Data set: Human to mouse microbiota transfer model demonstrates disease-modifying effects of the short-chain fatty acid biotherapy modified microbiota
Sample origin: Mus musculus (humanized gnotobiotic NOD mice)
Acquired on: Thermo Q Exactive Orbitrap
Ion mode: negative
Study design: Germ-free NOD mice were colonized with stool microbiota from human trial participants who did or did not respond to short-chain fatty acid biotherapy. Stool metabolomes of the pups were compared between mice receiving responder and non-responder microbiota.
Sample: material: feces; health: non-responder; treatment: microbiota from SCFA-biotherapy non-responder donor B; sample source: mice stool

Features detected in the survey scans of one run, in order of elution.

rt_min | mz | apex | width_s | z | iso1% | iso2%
15.56 | 183.066 | 3.8e5 | 15 | - | - | -
15.56 | 293.045 | 2.7e5 | 17 | - | - | -
15.57 | 117.002 | 1.0e6 | 6 | - | - | -
15.57 | 433.156 | 6.5e5 | 21 | - | - | -
15.57 | 320.118 | 6.0e5 | 13 | - | - | -
15.57 | 189.051 | 6.0e5 | 15 | - | - | -
15.57 | 270.121 | 5.3e5 | 16 | - | - | -
15.57 | 281.125 | 4.6e5 | 14 | - | - | -
15.57 | 275.125 | 3.4e5 | 11 | - | - | -
15.59 | 366.049 | 1.5e6 | 23 | - | - | -
15.59 | 357.104 | 1.0e6 | 22 | 1 | 15 | -
15.59 | 399.045 | 3.5e5 | 14 | - | - | -
15.59 | 389.072 | 3.5e5 | 18 | - | - | -
15.59 | 351.039 | 2.9e5 | 24 | - | - | -
15.59 | 210.008 | 2.8e5 | 13 | - | - | -
15.60 | 285.120 | 7.6e5 | 22 | - | - | -
15.60 | 208.028 | 4.7e5 | 16 | - | - | -
15.60 | 306.083 | 3.2e5 | 24 | - | - | -
15.60 | 159.054 | 2.8e5 | 15 | - | - | -
15.62 | 117.034 | 2.0e6 | 12 | - | - | -
15.62 | 117.010 | 1.9e6 | 17 | - | - | -
15.62 | 182.013 | 1.6e6 | 15 | - | - | -
15.62 | 236.077 | 9.0e5 | 19 | - | - | -
15.62 | 95.986 | 5.8e5 | 13 | - | - | -
15.62 | 365.156 | 3.4e5 | 22 | - | - | -
15.62 | 416.214 | 2.7e5 | 18 | - | - | -
15.63 | 279.107 | 6.7e5 | 15 | - | - | -
15.63 | 245.033 | 6.4e5 | 16 | - | - | -
15.63 | 272.077 | 6.3e5 | 30 | - | - | -
15.63 | 148.061 | 2.7e5 | 13 | - | - | -
15.65 | 117.004 | 1.9e6 | 4 | - | - | -
15.65 | 303.120 | 2.9e5 | 24 | - | - | -
15.65 | 434.156 | 2.7e5 | 25 | - | - | -
15.66 | 99.009 | 2.2e6 | 17 | - | - | -
15.66 | 154.975 | 1.3e6 | 16 | - | - | -
15.66 | 171.041 | 5.8e5 | 17 | - | - | -
15.66 | 427.105 | 3.2e5 | 12 | - | - | -
15.66 | 434.214 | 3.1e5 | 31 | - | - | -
15.66 | 855.213 | 3.0e5 | 10 | - | - | -
15.68 | 139.001 | 1.3e6 | 18 | - | - | -
15.68 | 203.067 | 1.2e6 | 16 | - | - | -
15.68 | 195.041 | 8.7e5 | 16 | - | - | -
15.68 | 172.977 | 5.0e5 | 16 | - | - | -
15.68 | 361.124 | 3.5e5 | 16 | - | - | -
15.69 | 207.016 | 7.9e5 | 14 | - | - | -
15.69 | 273.145 | 6.5e5 | 20 | - | - | -
15.69 | 415.173 | 2.9e5 | 33 | - | - | -
15.69 | 373.093 | 2.7e5 | 19 | - | - | -
15.71 | 117.026 | 2.7e6 | 13 | - | - | -
15.71 | 167.035 | 2.1e6 | 17 | 1 | 9 | -
15.71 | 317.147 | 7.7e5 | 13 | - | - | -
15.71 | 473.150 | 4.6e5 | 21 | - | - | -
15.72 | 443.178 | 1.6e6 | 24 | 1 | 20 | -
15.72 | 117.030 | 9.6e5 | 9 | - | - | -
15.72 | 346.055 | 8.6e5 | 11 | - | - | -
15.72 | 251.056 | 6.7e5 | 16 | - | - | -
15.72 | 364.072 | 3.0e5 | 8 | - | - | -
15.74 | 117.012 | 1.1e6 | 7 | - | - | -
15.74 | 347.121 | 5.3e5 | 29 | - | - | -
15.74 | 222.077 | 5.2e5 | 15 | - | - | -
15.74 | 259.082 | 3.8e5 | 20 | - | - | -
15.74 | 229.083 | 3.6e5 | 16 | - | - | -
15.74 | 404.130 | 3.3e5 | 14 | - | - | -
15.74 | 163.025 | 2.7e5 | 12 | - | - | -
15.74 | 117.052 | 2.6e5 | 21 | - | - | -
15.74 | 526.214 | 2.5e5 | 13 | - | - | -
15.75 | 101.024 | 8.0e5 | 53 | - | - | -
15.75 | 210.052 | 6.2e5 | 14 | - | - | -
15.75 | 448.113 | 3.5e5 | 20 | - | - | -
15.75 | 295.067 | 3.0e5 | 17 | - | - | -
15.77 | 358.162 | 2.7e6 | 18 | 1 | 20 | -
15.77 | 129.019 | 2.0e6 | 17 | - | - | -
15.77 | 313.140 | 1.5e6 | 20 | - | - | -
15.77 | 471.085 | 3.7e5 | 16 | - | - | -
15.77 | 215.056 | 2.7e5 | 27 | - | - | -
15.77 | 132.066 | 2.6e5 | 10 | - | - | -
15.77 | 194.991 | 2.5e5 | 14 | - | - | -
15.79 | 322.114 | 7.5e5 | 20 | - | - | -
15.79 | 343.088 | 4.0e5 | 16 | - | - | -
15.79 | 536.210 | 2.8e5 | 13 | - | - | -
15.80 | 305.088 | 2.2e6 | 18 | 1 | 13 | -
15.80 | 405.114 | 1.3e6 | 18 | 1 | 26 | -
15.80 | 154.998 | 6.7e5 | 14 | - | - | -
15.80 | 210.965 | 3.4e5 | 14 | - | - | -
15.82 | 111.009 | 1.4e6 | 14 | - | - | -
15.82 | 369.166 | 7.2e5 | 16 | 1 | 28 | -
15.82 | 154.051 | 6.7e5 | 17 | - | - | -
15.82 | 389.125 | 5.8e5 | 27 | - | - | -
15.82 | 205.035 | 3.7e5 | 52 | - | - | -
15.82 | 460.203 | 3.6e5 | 15 | - | - | -
15.82 | 232.046 | 3.0e5 | 18 | - | - | -
15.82 | 363.092 | 2.6e5 | 35 | - | - | -
15.83 | 223.028 | 1.5e6 | 16 | - | - | -
15.83 | 210.992 | 1.4e6 | 15 | - | - | -
15.83 | 266.088 | 5.8e5 | 15 | - | - | -
15.85 | 296.088 | 1.6e6 | 24 | 1 | 14 | -
15.85 | 181.051 | 4.2e5 | 16 | - | - | -
15.85 | 196.070 | 3.4e5 | 14 | - | - | -
15.85 | 468.149 | 3.1e5 | 24 | - | - | -
15.86 | 163.040 | 5.7e5 | 16 | - | - | -
15.86 | 367.087 | 2.8e5 | 20 | - | - | -
15.88 | 315.131 | 2.4e6 | 17 | 1 | 13 | -
15.88 | 286.069 | 1.2e6 | 13 | - | - | -
15.88 | 233.078 | 1.0e6 | 37 | 1 | 10 | -
15.88 | 390.113 | 2.8e5 | 20 | - | - | -
15.89 | 131.082 | 2.4e6 | 15 | 1 | 7 | -
15.89 | 321.131 | 6.6e5 | 32 | 1 | 16 | -
15.89 | 241.002 | 5.4e5 | 28 | 1 | 21 | -
15.89 | 315.071 | 3.9e5 | 19 | - | - | -
15.89 | 197.045 | 3.0e5 | 42 | - | - | -
15.89 | 365.099 | 3.0e5 | 19 | - | - | -
15.91 | 166.014 | 1.1e6 | 14 | - | - | -
15.91 | 230.067 | 5.7e5 | 17 | - | - | -
15.91 | 122.025 | 4.5e5 | 17 | - | - | -
15.91 | 301.103 | 3.8e5 | 26 | - | - | -
15.91 | 212.044 | 3.4e5 | 13 | - | - | -
15.92 | 374.132 | 5.5e5 | 24 | - | - | -
15.94 | 104.035 | 2.2e6 | 15 | - | - | -
15.94 | 299.099 | 4.8e5 | 28 | - | - | -
15.94 | 108.042 | 2.6e5 | 16 | - | - | -
15.95 | 271.105 | 1.5e6 | 16 | 1 | 12 | -
15.97 | 342.112 | 3.9e5 | 61 | - | - | -
15.97 | 89.024 | 2.9e5 | 54 | - | - | -
15.98 | 218.013 | 8.0e5 | 16 | - | - | -
15.98 | 323.134 | 3.0e5 | 14 | - | - | -
15.98 | 346.126 | 2.7e5 | 21 | - | - | -
16.00 | 181.014 | 7.2e5 | 18 | - | - | -
16.00 | 263.077 | 2.9e5 | 18 | - | - | -
16.00 | 293.135 | 2.9e5 | 16 | - | - | -
16.00 | 208.061 | 2.8e5 | 43 | - | - | -
16.02 | 223.046 | 7.8e5 | 38 | - | - | -
16.02 | 204.981 | 3.9e5 | 66 | - | - | -
16.02 | 255.072 | 3.8e5 | 27 | - | - | -
16.03 | 282.065 | 5.1e5 | 20 | 1 | 23 | -
16.06 | 160.025 | 5.8e5 | 18 | - | - | -
16.06 | 339.110 | 4.4e5 | 14 | - | - | -
16.06 | 217.035 | 4.0e5 | 23 | - | - | -
16.06 | 322.044 | 3.8e5 | 14 | - | - | -
16.06 | 484.168 | 2.7e5 | 34 | - | - | -
16.08 | 195.030 | 2.9e5 | 18 | - | - | -
16.09 | 391.172 | 4.2e5 | 19 | - | - | -
16.09 | 229.012 | 3.3e5 | 15 | - | - | -
16.09 | 444.138 | 2.8e5 | 13 | - | - | -
16.09 | 268.086 | 2.7e5 | 14 | - | - | -
16.11 | 291.072 | 1.4e6 | 16 | 1 | 12 | -
16.11 | 216.135 | 9.5e5 | 19 | 1 | 10 | -
16.11 | 446.189 | 6.5e5 | 23 | - | - | -
16.11 | 265.056 | 6.2e5 | 15 | - | - | -
16.11 | 228.172 | 5.8e5 | 20 | - | - | -
16.11 | 116.017 | 3.3e5 | 13 | - | - | -
16.12 | 232.028 | 1.3e6 | 17 | 1 | 14 | -
16.12 | 286.060 | 1.1e6 | 17 | 1 | 8 | -
16.12 | 349.161 | 1.0e6 | 47 | 1 | 17 | -
16.12 | 246.073 | 8.0e5 | 16 | 1 | 11 | -
16.12 | 303.095 | 5.8e5 | 14 | - | - | -
16.12 | 244.141 | 4.8e5 | 20 | - | - | -
16.12 | 317.147 | 4.7e5 | 18 | - | - | -
16.12 | 240.051 | 3.1e5 | 16 | - | - | -
16.12 | 281.126 | 3.1e5 | 13 | - | - | -
16.12 | 203.056 | 2.7e5 | 17 | - | - | -
16.14 | 255.051 | 5.4e5 | 18 | - | - | -
16.14 | 293.045 | 4.9e5 | 15 | - | - | -
16.14 | 228.062 | 4.3e5 | 21 | - | - | -
16.14 | 237.007 | 3.2e5 | 23 | - | - | -
16.14 | 267.051 | 2.9e5 | 20 | - | - | -
16.15 | 289.140 | 4.4e5 | 24 | - | - | -
16.17 | 432.173 | 7.2e5 | 27 | - | - | -
16.19 | 219.062 | 4.5e5 | 19 | - | - | -
16.19 | 179.027 | 3.7e5 | 19 | - | - | -
16.19 | 360.065 | 3.6e5 | 19 | - | - | -
16.19 | 321.087 | 3.4e5 | 19 | - | - | -
16.20 | 284.023 | 5.6e5 | 17 | - | - | -
16.20 | 327.157 | 5.2e5 | 14 | - | - | -
16.20 | 359.121 | 4.2e5 | 19 | - | - | -
16.20 | 714.476 | 2.6e5 | 66 | - | - | -
16.23 | 359.062 | 2.3e6 | 20 | - | - | -
16.23 | 259.024 | 3.2e5 | 21 | - | - | -
16.25 | 132.067 | 1.1e6 | 14 | 1 | 6 | -
16.25 | 333.083 | 9.4e5 | 23 | 1 | 16 | -
16.25 | 461.189 | 7.7e5 | 40 | 1 | 23 | -
16.25 | 333.059 | 5.5e5 | 15 | - | - | -
16.25 | 332.111 | 3.7e5 | 38 | - | - | -
16.26 | 145.014 | 1.8e6 | 18 | - | - | -
16.26 | 167.997 | 8.6e5 | 13 | - | - | -
16.26 | 286.003 | 3.2e5 | 20 | - | - | -
16.26 | 359.156 | 3.0e5 | 16 | - | - | -
16.26 | 301.079 | 2.8e5 | 22 | - | - | -
16.26 | 209.012 | 2.7e5 | 14 | - | - | -
16.28 | 286.078 | 2.9e5 | 42 | - | - | -
16.29 | 332.146 | 1.6e6 | 19 | 1 | 16 | -
16.31 | 145.062 | 7.9e5 | 19 | - | - | -
16.32 | 307.115 | 1.4e6 | 19 | - | - | -
16.32 | 343.089 | 6.5e5 | 16 | 1 | 17 | -
16.34 | 293.099 | 7.3e5 | 24 | - | - | -
16.34 | 430.101 | 3.7e5 | 22 | 1 | 25 | -
16.34 | 398.132 | 2.8e5 | 15 | 1 | 25 | -
16.34 | 434.186 | 2.7e5 | 19 | - | - | -
16.39 | 232.130 | 4.5e5 | 16 | - | - | -
16.39 | 352.088 | 4.4e5 | 30 | 1 | 32 | -
16.39 | 247.031 | 3.7e5 | 14 | - | - | -
16.39 | 437.141 | 3.7e5 | 18 | - | - | -
16.39 | 130.525 | 2.6e5 | 13 | - | - | -
16.40 | 433.182 | 1.3e6 | 20 | - | - | -
16.40 | 230.030 | 5.8e5 | 15 | - | - | -
16.40 | 105.008 | 3.7e5 | 16 | - | - | -
16.42 | 262.057 | 2.3e6 | 17 | 1 | 11 | -
16.42 | 163.025 | 6.1e5 | 30 | - | - | -
16.42 | 381.214 | 3.6e5 | 19 | - | - | -
16.42 | 282.107 | 3.3e5 | 15 | - | - | -
16.42 | 102.992 | 3.0e5 | 14 | - | - | -
16.42 | 103.011 | 2.6e5 | 11 | - | - | -
16.43 | 315.131 | 2.0e6 | 18 | - | - | -
16.43 | 325.093 | 5.5e5 | 16 | - | - | -
16.45 | 189.004 | 6.9e5 | 15 | - | - | -
16.45 | 345.094 | 3.7e5 | 21 | - | - | -
16.46 | 323.146 | 1.2e6 | 27 | - | - | -
16.46 | 322.078 | 6.8e5 | 19 | 1 | 25 | -
16.48 | 298.081 | 1.4e6 | 15 | 1 | 11 | 9
16.48 | 122.025 | 1.1e6 | 18 | - | - | -
16.48 | 316.134 | 2.7e5 | 16 | - | - | -
16.49 | 178.072 | 1.6e6 | 16 | - | - | -
16.49 | 260.034 | 9.0e5 | 15 | - | - | -
16.49 | 221.972 | 7.9e5 | 18 | - | - | -
16.49 | 166.014 | 4.0e5 | 19 | - | - | -
16.51 | 276.072 | 1.4e6 | 21 | 1 | 13 | -
16.51 | 327.083 | 1.1e6 | 15 | 1 | 18 | -
16.51 | 389.132 | 5.6e5 | 17 | 1 | 19 | -
16.51 | 141.974 | 4.1e5 | 51 | - | - | -
16.56 | 364.172 | 6.1e5 | 25 | 1 | 16 | -
16.56 | 261.145 | 4.9e5 | 17 | - | - | -
16.56 | 290.087 | 3.4e5 | 31 | - | - | -
16.56 | 251.140 | 2.8e5 | 17 | - | - | -
16.57 | 203.067 | 1.3e6 | 16 | 1 | 7 | -
16.57 | 367.198 | 4.9e5 | 14 | 1 | 25 | -
16.59 | 295.130 | 5.5e5 | 15 | 1 | 16 | -
16.60 | 274.141 | 1.6e6 | 16 | 1 | 10 | -
16.60 | 503.161 | 1.2e6 | 71 | - | - | -
16.60 | 274.105 | 7.0e5 | 18 | 1 | 14 | -
16.60 | 202.119 | 4.6e5 | 17 | - | - | -
16.60 | 204.913 | 3.7e5 | 75 | - | - | -
16.60 | 187.025 | 3.6e5 | 16 | - | - | -
16.62 | 270.073 | 4.2e5 | 14 | - | - | -
16.62 | 312.097 | 2.8e5 | 15 | - | - | -
16.63 | 360.116 | 3.2e5 | 13 | - | - | -
16.65 | 389.167 | 5.1e5 | 16 | - | - | -
16.65 | 238.887 | 2.9e5 | 52 | - | - | -
16.65 | 504.164 | 2.6e5 | 37 | - | - | -
16.65 | 132.996 | 2.6e5 | 4 | - | - | -
16.66 | 353.072 | 2.8e6 | 23 | - | - | -
16.66 | 469.203 | 5.3e5 | 28 | - | - | -
16.66 | 133.024 | 2.9e5 | 8 | - | - | -
16.68 | 347.109 | 4.1e5 | 22 | - | - | -
16.68 | 316.079 | 3.5e5 | 12 | - | - | -
16.69 | 182.931 | 1.2e6 | 85 | - | - | -
16.69 | 280.013 | 5.5e5 | 13 | - | - | -
16.69 | 200.903 | 3.9e5 | 48 | - | - | -
16.71 | 220.887 | 1.8e6 | 49 | - | - | -
16.71 | 118.958 | 1.3e6 | 69 | - | - | -
16.71 | 162.947 | 1.1e6 | 70 | - | - | -
16.71 | 354.075 | 3.8e5 | 22 | - | - | -
16.71 | 715.472 | 2.9e5 | 58 | - | - | -
16.71 | 331.163 | 2.7e5 | 20 | - | - | -
16.71 | 156.952 | 2.5e5 | 49 | - | - | -
16.74 | 260.905 | 9.7e5 | 44 | - | - | -
16.74 | 336.818 | 4.1e5 | 30 | - | - | -
16.74 | 97.984 | 2.7e5 | 49 | - | - | -
16.74 | 331.126 | 2.6e5 | 16 | - | - | -
16.77 | 487.305 | 1.5e6 | 176 | 1 | 30 | -
16.77 | 247.130 | 1.2e6 | 26 | 1 | 13 | -
16.77 | 389.159 | 8.5e5 | 11 | - | - | -
16.77 | 216.916 | 7.1e5 | 45 | - | - | -
16.78 | 236.861 | 2.6e6 | 38 | - | - | -
16.78 | 200.942 | 6.6e5 | 65 | - | - | -
16.78 | 713.473 | 6.0e5 | 80 | - | - | -
16.78 | 298.862 | 4.6e5 | 38 | - | - | -
16.78 | 227.020 | 3.1e5 | 15 | - | - | -
16.78 | 285.086 | 2.7e5 | 19 | - | - | -
16.80 | 193.035 | 1.8e6 | 29 | - | - | -
16.80 | 172.917 | 1.7e6 | 83 | - | - | -
16.80 | 154.915 | 1.3e6 | 44 | - | - | -
16.80 | 138.941 | 1.1e6 | 86 | - | - | -
16.80 | 156.939 | 6.8e5 | 53 | - | - | -
16.80 | 238.859 | 5.8e5 | 35 | - | - | -
16.80 | 276.853 | 3.7e5 | 32 | - | - | -
16.80 | 203.104 | 2.6e5 | 19 | - | - | -
16.81 | 198.905 | 2.6e6 | 44 | - | - | -
16.81 | 389.165 | 7.6e5 | 7 | 1 | 20 | -
16.81 | 254.862 | 4.3e5 | 44 | - | - | -
16.81 | 677.496 | 3.9e5 | 67 | - | - | -
16.81 | 739.497 | 2.9e5 | 87 | - | - | -
16.81 | 177.931 | 2.7e5 | 36 | - | - | -
16.83 | 273.062 | 1.5e6 | 16 | 1 | 13 | -
16.83 | 255.075 | 1.1e6 | 14 | 1 | 11 | -
16.83 | 432.137 | 4.6e5 | 16 | - | - | -
16.83 | 324.094 | 2.9e5 | 18 | - | - | -
16.83 | 222.885 | 2.8e5 | 34 | - | - | -
16.85 | 451.328 | 1.1e6 | 90 | - | - | -
16.85 | 283.081 | 5.7e5 | 14 | - | - | -
16.85 | 345.214 | 4.0e5 | 15 | - | - | -
16.85 | 161.952 | 3.4e5 | 66 | - | - | -
16.86 | 489.303 | 5.3e5 | 182 | - | - | -
16.86 | 230.126 | 3.7e5 | 17 | - | - | -
16.88 | 194.997 | 3.2e5 | 17 | - | - | -
16.88 | 145.014 | 2.9e5 | 20 | - | - | -
16.89 | 544.188 | 3.6e5 | 22 | - | - | -
16.91 | 356.050 | 3.6e5 | 16 | - | - | -
16.92 | 318.094 | 1.8e6 | 16 | 1 | 14 | -
16.92 | 279.016 | 6.3e5 | 19 | - | - | -
16.95 | 217.035 | 3.5e5 | 18 | - | - | -
16.95 | 446.189 | 3.4e5 | 25 | - | - | -
16.97 | 241.002 | 8.2e5 | 14 | - | - | -
16.97 | 189.052 | 6.9e5 | 14 | - | - | -
16.97 | 452.332 | 3.6e5 | 59 | - | - | -
16.97 | 418.182 | 3.4e5 | 18 | - | - | -
16.98 | 289.152 | 9.3e5 | 13 | - | - | -
17.00 | 275.088 | 4.8e5 | 15 | - | - | -
17.01 | 394.183 | 3.8e5 | 28 | - | - | -
17.03 | 253.039 | 3.2e5 | 13 | - | - | -
17.03 | 287.053 | 2.9e5 | 16 | - | - | -
17.04 | 493.013 | 6.2e5 | 17 | - | - | -
17.04 | 712.213 | 3.2e5 | 16 | - | - | -
17.04 | 397.209 | 2.5e5 | 16 | - | - | -
17.06 | 307.072 | 1.6e6 | 17 | - | - | -
17.06 | 317.086 | 1.1e6 | 16 | - | - | -
17.06 | 477.040 | 3.6e5 | 16 | - | - | -
17.06 | 455.188 | 3.3e5 | 17 | - | - | -
17.06 | 749.166 | 3.0e5 | 10 | - | - | -
17.06 | 89.024 | 2.9e5 | 19 | - | - | -
17.06 | 166.984 | 2.6e5 | 139 | - | - | -
17.07 | 317.116 | 1.9e6 | 12 | - | - | -
17.07 | 223.046 | 6.1e5 | 14 | - | - | -
17.07 | 277.140 | 4.4e5 | 26 | - | - | -
17.07 | 675.256 | 3.9e5 | 12 | - | - | -
17.07 | 351.038 | 3.3e5 | 33 | - | - | -
17.09 | 455.058 | 1.1e6 | 17 | - | - | -
17.09 | 361.111 | 3.0e5 | 10 | - | - | -
17.10 | 377.086 | 1.6e6 | 15 | 1 | 18 | -
17.10 | 711.211 | 1.0e6 | 12 | - | - | -
17.10 | 513.329 | 7.2e5 | 84 | - | - | -
17.10 | 263.115 | 6.7e5 | 18 | - | - | -
17.10 | 953.451 | 6.6e5 | 9 | 1 | 44 | -
17.10 | 991.407 | 3.5e5 | 11 | - | - | -
17.10 | 658.282 | 3.5e5 | 12 | - | - | -
17.10 | 415.121 | 3.1e5 | 14 | - | - | -
17.10 | 233.114 | 2.8e5 | 15 | - | - | -
17.12 | 299.029 | 1.0e6 | 15 | - | - | -
17.12 | 345.153 | 7.2e5 | 14 | - | - | -
17.12 | 695.234 | 4.6e5 | 14 | - | - | -
17.12 | 259.023 | 4.1e5 | 15 | - | - | -
17.12 | 439.084 | 4.0e5 | 18 | - | - | -
17.12 | 343.145 | 3.1e5 | 18 | - | - | -
17.12 | 131.082 | 2.8e5 | 15 | - | - | -
17.13 | 450.209 | 2.0e6 | 19 | - | - | -
17.13 | 317.185 | 1.7e6 | 14 | - | - | -
17.13 | 299.136 | 1.2e6 | 18 | 1 | 18 | -
17.13 | 375.115 | 1.1e6 | 18 | - | - | -
17.13 | 579.226 | 9.6e5 | 10 | 1 | 30 | -
17.13 | 130.033 | 6.4e5 | 11 | - | - | -
17.13 | 283.055 | 3.1e5 | 15 | - | - | -
17.15 | 674.257 | 9.8e5 | 13 | - | - | -
17.15 | 657.281 | 8.7e5 | 13 | - | - | -
17.15 | 617.181 | 3.2e5 | 9 | - | - | -
17.16 | 243.062 | 1.9e6 | 15 | - | - | -
17.16 | 387.060 | 3.8e5 | 29 | - | - | -
17.16 | 488.165 | 2.8e5 | 7 | - | - | -
17.16 | 343.088 | 2.7e5 | 16 | - | - | -
17.18 | 665.214 | 9.4e5 | 44 | 1 | 33 | -
17.18 | 419.178 | 4.6e5 | 22 | - | - | -
17.19 | 389.167 | 1.0e6 | 21 | 1 | 21 | -
17.19 | 336.094 | 2.7e5 | 18 | - | - | -
17.21 | 322.078 | 1.2e6 | 16 | - | - | -
17.21 | 333.142 | 7.2e5 | 15 | - | - | -
17.21 | 191.020 | 6.1e5 | 18 | - | - | -
17.21 | 515.124 | 3.8e5 | 27 | - | - | -
17.23 | 291.156 | 5.2e5 | 15 | - | - | -
17.24 | 95.986 | 1.9e6 | 16 | - | - | -
17.24 | 438.125 | 4.9e5 | 22 | - | - | -
17.24 | 400.146 | 4.1e5 | 18 | - | - | -
17.24 | 388.183 | 3.7e5 | 14 | - | - | -
17.24 | 325.107 | 3.7e5 | 13 | - | - | -
17.24 | 119.002 | 2.6e5 | 59 | - | - | -
17.26 | 451.191 | 1.2e6 | 39 | - | - | -
17.26 | 304.079 | 4.7e5 | 16 | - | - | -
17.29 | 307.115 | 2.6e5 | 15 | - | - | -
17.30 | 348.105 | 6.7e5 | 14 | - | - | -
17.30 | 260.077 | 2.9e5 | 14 | - | - | -
17.32 | 452.195 | 3.1e5 | 31 | 1 | 22 | -
17.33 | 345.108 | 4.4e5 | 13 | - | - | -
17.35 | 276.072 | 7.2e5 | 20 | - | - | -
17.35 | 175.036 | 3.8e5 | 13 | - | - | -
17.38 | 449.189 | 2.9e5 | 33 | - | - | -
17.39 | 275.136 | 8.9e5 | 14 | 1 | 12 | -
17.39 | 740.494 | 4.3e5 | 155 | - | - | -
17.39 | 226.036 | 4.3e5 | 14 | - | - | -
17.41 | 420.155 | 1.7e6 | 27 | - | - | -
17.41 | 411.107 | 7.6e5 | 17 | 1 | 17 | 10
17.41 | 315.131 | 4.2e5 | 25 | - | - | -
17.41 | 827.266 | 4.1e5 | 36 | 1 | 36 | -
17.41 | 423.199 | 3.9e5 | 17 | - | - | -
17.41 | 289.140 | 3.6e5 | 30 | - | - | -
